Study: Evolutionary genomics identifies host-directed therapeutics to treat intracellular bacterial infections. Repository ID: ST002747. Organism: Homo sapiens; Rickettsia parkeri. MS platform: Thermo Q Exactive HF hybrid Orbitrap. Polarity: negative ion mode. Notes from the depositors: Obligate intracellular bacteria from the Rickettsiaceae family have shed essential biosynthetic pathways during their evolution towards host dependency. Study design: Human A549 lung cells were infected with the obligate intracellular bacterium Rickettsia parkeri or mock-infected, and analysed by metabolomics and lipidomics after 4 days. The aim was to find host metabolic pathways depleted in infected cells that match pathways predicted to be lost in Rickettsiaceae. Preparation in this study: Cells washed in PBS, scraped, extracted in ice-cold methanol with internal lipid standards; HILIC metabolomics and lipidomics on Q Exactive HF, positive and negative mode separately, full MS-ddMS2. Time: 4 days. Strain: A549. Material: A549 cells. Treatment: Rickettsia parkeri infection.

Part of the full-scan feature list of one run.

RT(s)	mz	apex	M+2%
508	277.0695	2.0e5	37
508	98.9068	1.1e5	-
508	243.0986	5.3e5	-
508	241.0929	1.8e5	-
509	189.0880	2.2e5	-
510	170.8708	7.3e5	-
510	126.8809	3.9e5	-
510	188.9331	2.7e5	-
510	128.8780	2.4e5	-
510	196.8943	2.2e5	-
510	326.9034	1.6e5	-
510	182.8965	1.6e5	-
510	264.8818	1.3e5	-
510	243.0275	1.1e5	-
510	164.8360	5.1e5	-
510	172.8678	4.8e5	-
510	180.8996	4.7e5	-
510	102.9487	3.6e5	-
510	336.8587	2.2e5	-
510	192.9286	2.1e5	-
510	187.8609	1.8e5	-
510	136.9097	1.8e5	-
510	189.8580	1.3e5	-
510	158.8466	1.1e5	-
510	61.9882	8.5e5	-
512	297.9615	3.5e5	-
512	307.9904	2.0e5	-
512	240.0763	7.1e5	5
512	318.0191	6.3e5	8
512	164.0386	5.7e5	-
512	299.9584	2.4e5	-
512	292.0478	2.1e5	-
512	367.1670	1.9e5	-
512	386.0067	1.8e5	-
512	230.0475	1.3e5	-
512	435.0813	1.3e5	-
512	308.0638	1.1e5	-
512	171.0826	1.2e6	-
512	270.0658	2.6e5	-
512	345.1851	2.5e5	-
512	208.0655	1.9e5	-
512	445.1102	1.7e5	-
512	167.0574	1.4e5	-
513	191.9322	1.1e5	-
513	359.0224	2.1e5	-
513	555.2320	1.1e5	-
513	423.1144	9.6e4	-
513	340.1402	9.6e4	-
514	165.0403	1.4e6	-
514	193.0352	1.0e6	-
514	135.0298	4.9e5	-
514	265.0943	3.6e5	-
514	318.1578	1.9e5	-
514	290.9921	1.8e5	-
514	366.2147	1.7e5	-
514	244.9863	1.4e5	-
514	386.0583	1.4e5	-
514	265.0208	1.2e5	-
514	345.1715	1.1e5	-
514	229.0829	1.2e6	-
514	323.1893	2.9e5	-
514	243.0387	2.4e5	-
514	331.9953	1.4e5	-
514	186.0697	3.7e5	-
514	291.1310	3.2e5	-
514	396.0871	2.6e5	-
514	270.0522	2.5e5	-
514	391.0899	1.5e5	-
514	313.1130	1.4e5	-
514	181.0385	1.3e5	-
514	188.0669	1.1e5	-
515	533.2360	1.3e6	-
515	428.1409	1.2e6	-
515	230.1145	9.6e5	-
515	127.0512	9.3e5	-
515	323.1756	9.1e5	-
515	218.0805	8.1e5	-
515	132.0825	7.0e5	-
515	318.1443	6.6e5	-
515	248.0701	6.3e5	-
515	128.0352	6.3e5	-
515	132.0603	5.6e5	-
515	151.0902	5.0e5	-
515	528.2050	4.8e5	-
515	296.0235	4.2e5	-
515	337.0269	3.7e5	-
515	115.0036	3.5e5	-
515	130.0701	3.5e5	-
515	213.0492	3.4e5	-
515	501.1823	3.4e5	-
515	401.1185	3.3e5	-
515	506.2135	2.9e5	-
515	250.0180	2.6e5	-
515	146.0591	2.1e5	-
515	148.0806	2.1e5	-
515	131.0541	1.9e5	-
515	106.1034	1.8e5	-
515	496.1503	1.7e5	-
515	322.1693	1.7e5	-
515	339.0868	1.6e5	-
